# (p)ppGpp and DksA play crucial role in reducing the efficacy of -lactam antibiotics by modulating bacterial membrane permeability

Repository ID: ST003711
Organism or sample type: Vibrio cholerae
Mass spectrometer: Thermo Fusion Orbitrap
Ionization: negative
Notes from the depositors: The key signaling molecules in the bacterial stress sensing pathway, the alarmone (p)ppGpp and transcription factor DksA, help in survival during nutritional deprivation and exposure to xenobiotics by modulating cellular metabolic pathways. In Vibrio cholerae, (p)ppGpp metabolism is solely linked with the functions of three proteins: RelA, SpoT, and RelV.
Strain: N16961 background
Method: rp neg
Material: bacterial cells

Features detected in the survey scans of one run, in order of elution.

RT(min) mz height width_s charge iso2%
12.14 453.868 1.3e4 30 - -
12.14 599.871 1.2e4 32 - -
12.14 412.899 1.1e4 30 - -
12.14 520.838 9.6e3 30 - -
12.14 185.911 9.6e3 28 - -
12.14 627.783 8.5e3 16 - -
12.14 419.875 7.5e3 20 - -
12.14 588.826 6.4e3 34 - -
12.14 254.906 6.4e3 30 - -
12.14 541.840 5.8e3 20 - -
12.14 364.878 5.6e3 34 - -
12.14 145.950 5.2e3 39 - -
12.14 292.987 5.1e3 44 - -
12.17 294.954 3.2e4 44 1 -
12.17 462.880 2.1e4 30 - -
12.17 216.937 1.3e4 41 - -
12.17 479.870 1.0e4 34 - -
12.17 666.842 8.9e3 43 - -
12.17 406.881 8.2e3 23 - -
12.17 498.916 6.7e3 43 - -
12.17 506.862 5.4e3 14 - -
12.17 728.813 5.4e3 18 - -
12.17 314.924 4.5e3 11 - -
12.17 340.900 3.9e3 14 - -
12.20 174.002 2.0e4 41 - -
12.20 162.940 1.2e4 43 - -
12.20 660.826 1.0e4 25 - -
12.20 308.916 1.0e4 39 - -
12.20 391.897 9.7e3 53 - -
12.20 344.911 9.4e3 32 - -
12.20 322.893 9.2e3 35 - -
12.20 438.874 7.6e3 25 - -
12.20 396.891 6.5e3 44 - -
12.20 401.853 5.6e3 37 - -
12.20 364.939 4.8e3 21 - -
12.20 159.982 4.4e3 30 - -
12.20 566.904 4.0e3 21 - -
12.20 286.922 3.5e3 12 - -
12.23 394.892 3.1e4 39 - -
12.23 436.877 2.0e4 27 - -
12.23 91.014 1.4e4 20 - -
12.23 536.884 1.0e4 41 - -
12.23 430.929 9.1e3 43 - -
12.23 296.890 8.8e3 39 - -
12.23 521.855 8.0e3 30 - -
12.23 228.903 6.9e3 44 - -
12.23 171.103 5.6e3 21 - -
12.23 172.941 5.4e3 39 - -
12.23 469.841 5.3e3 30 - -
12.23 313.881 4.9e3 58 - -
12.23 76.988 4.6e3 69 - -
12.23 339.883 4.4e3 28 - -
12.26 582.881 2.1e4 34 - -
12.26 531.884 2.0e4 27 - -
12.26 323.909 1.6e4 53 - -
12.26 520.911 1.4e4 58 - -
12.26 650.868 1.2e4 32 - -
12.26 255.922 1.1e4 67 - -
12.26 316.875 7.7e3 37 - -
12.26 452.851 7.6e3 36 - -
12.26 615.845 7.6e3 28 - -
12.26 640.840 7.2e3 39 - -
12.26 546.841 5.4e3 21 - -
12.29 306.919 3.7e4 46 - -
12.29 333.938 3.7e4 57 - -
12.29 154.974 3.0e4 44 - -
12.29 147.963 1.3e4 53 - -
12.29 469.913 1.3e4 51 - -
12.29 90.993 1.2e4 64 - -
12.29 510.882 7.9e3 44 - -
12.29 604.872 7.7e3 34 - -
12.29 553.875 7.2e3 32 - -
12.29 325.907 7.1e3 39 - -
12.29 718.856 6.7e3 27 - -
12.29 298.888 6.5e3 32 - -
12.29 376.904 6.2e3 21 - -
12.29 614.828 6.2e3 21 - -
12.29 281.925 5.5e3 39 - -
12.29 410.865 4.3e3 37 - -
12.32 264.935 2.3e4 35 - -
12.32 374.907 2.0e4 41 - -
12.32 400.910 1.6e4 35 - -
12.32 240.929 1.2e4 59 - -
12.32 112.999 1.1e4 55 - -
12.32 349.912 1.1e4 30 - -
12.32 547.857 9.6e3 35 - -
12.32 114.989 7.8e3 11 - -
12.32 667.859 6.3e3 44 - -
12.32 187.934 4.9e3 20 - -
12.32 407.871 4.7e3 30 - -
12.32 526.856 4.7e3 21 - -
12.32 367.907 4.6e3 7 - -
12.32 408.887 4.0e3 23 - -
12.35 332.922 1.8e4 35 - -
12.35 578.869 7.2e3 35 - -
12.35 172.958 5.7e3 34 - -
12.35 155.071 5.4e3 14 - -
12.35 184.916 4.2e3 64 - -
12.38 452.923 2.7e4 46 - -
12.38 442.894 1.4e4 44 - -
12.38 468.897 1.2e4 41 - -
12.38 417.900 1.1e4 25 - -
12.38 257.919 5.4e3 50 - -
12.38 393.894 4.6e3 16 - -
12.38 330.921 4.3e3 30 - -
12.38 432.866 4.2e3 18 - -
12.38 552.858 3.6e3 18 - -
12.41 588.898 1.0e4 51 - -
12.41 136.863 9.3e3 9 - -
12.41 244.972 8.7e3 43 - -
12.41 249.964 7.7e3 39 - -
12.41 459.885 6.6e3 44 - -
12.41 130.957 6.1e3 51 - -
12.41 444.891 4.6e3 20 - -
12.41 475.858 4.6e3 12 - -
12.41 126.979 3.4e3 20 - -
12.44 280.938 1.3e4 37 - -
12.44 598.855 1.3e4 37 - -
12.44 204.957 1.0e4 43 - -
12.44 184.950 1.0e4 35 - -
12.44 485.887 8.4e3 35 - -
12.44 315.878 2.9e3 16 - -
12.44 104.035 2.8e3 30 - -
12.46 537.901 8.9e3 53 - -
12.46 201.932 6.9e3 28 - -
12.46 458.868 6.5e3 25 - -
12.46 219.952 6.4e3 75 - -
12.46 149.024 4.2e3 55 - -
12.46 433.873 3.4e3 14 - -
12.49 166.994 6.3e3 34 - -
12.49 656.886 4.8e3 27 - -
12.49 88.988 4.0e3 11 - -
12.49 127.001 3.5e3 12 - -
12.52 112.999 1.4e4 14 - -
12.52 320.953 7.6e3 62 - -
12.52 605.888 5.7e3 62 - -
12.52 554.891 3.5e3 9 - -
12.55 101.024 2.3e4 35 - -
12.58 91.014 1.8e4 39 - -
12.58 527.872 6.8e3 34 - -
12.58 146.988 3.9e3 21 - -
12.58 388.913 3.2e3 18 - -
12.58 136.932 2.9e3 16 - -
12.61 132.030 4.5e3 57 - -
12.61 144.943 4.5e3 18 - -
12.61 202.961 4.3e3 46 - -
12.64 270.971 1.9e4 44 - -
12.64 177.957 1.1e4 66 - -
12.64 100.004 3.4e3 18 - -
12.64 232.935 3.1e3 21 - -
12.67 250.145 4.0e3 16 - -
12.67 460.856 3.8e3 25 - -
12.70 90.994 6.9e3 25 - -
12.70 147.970 3.9e3 59 - -
12.73 242.976 1.1e4 44 - -
12.73 409.006 5.4e3 25 - -
12.73 138.860 5.2e3 43 - -
12.73 143.108 3.8e3 76 - -
12.73 203.886 3.7e3 57 - -
12.76 192.993 3.3e4 46 - -
12.76 114.990 9.1e3 16 - -
12.76 354.945 3.4e3 18 - -
12.79 596.667 6.1e3 57 - -
12.79 164.998 5.9e3 59 - -
12.79 209.004 4.1e3 19 - -
12.79 284.925 3.3e3 12 - -
12.82 136.863 1.9e4 27 - -
12.82 356.920 8.6e3 57 - -
12.85 482.900 4.7e3 18 - -
12.85 238.937 4.4e3 76 - -
12.85 365.889 4.4e3 37 - -
12.85 259.001 3.9e3 16 - -
12.85 118.931 3.1e3 23 - -
12.85 112.004 3.0e3 12 - -
12.88 196.944 1.5e4 41 - -
12.88 90.995 1.1e4 27 - -
12.88 406.903 5.0e3 62 - -
12.88 204.993 4.6e3 55 - -
12.88 111.009 3.8e3 27 - -
12.91 96.960 3.7e4 21 - -
12.91 259.023 4.8e3 32 - -
12.91 254.927 4.1e3 23 - -
12.91 224.909 3.8e3 16 - -
12.91 393.894 3.5e3 28 - -
12.91 232.945 3.4e3 37 - -
12.91 172.958 3.3e3 11 - -
12.91 306.924 2.9e3 21 - -
12.94 200.965 3.8e3 61 - -
12.94 152.925 3.4e3 28 - -
12.94 288.915 2.6e3 16 - -
12.97 327.859 4.4e3 35 - -
12.97 320.904 2.6e3 11 - -
13.00 269.212 6.4e3 53 - -
13.00 187.934 4.6e3 23 - -
13.00 392.930 4.4e3 41 - -
13.00 128.878 3.9e3 39 - -
13.00 344.911 3.7e3 27 - -
13.03 91.235 6.7e3 16 - -
13.03 90.774 4.9e3 21 - -
13.03 338.916 4.3e3 46 - -
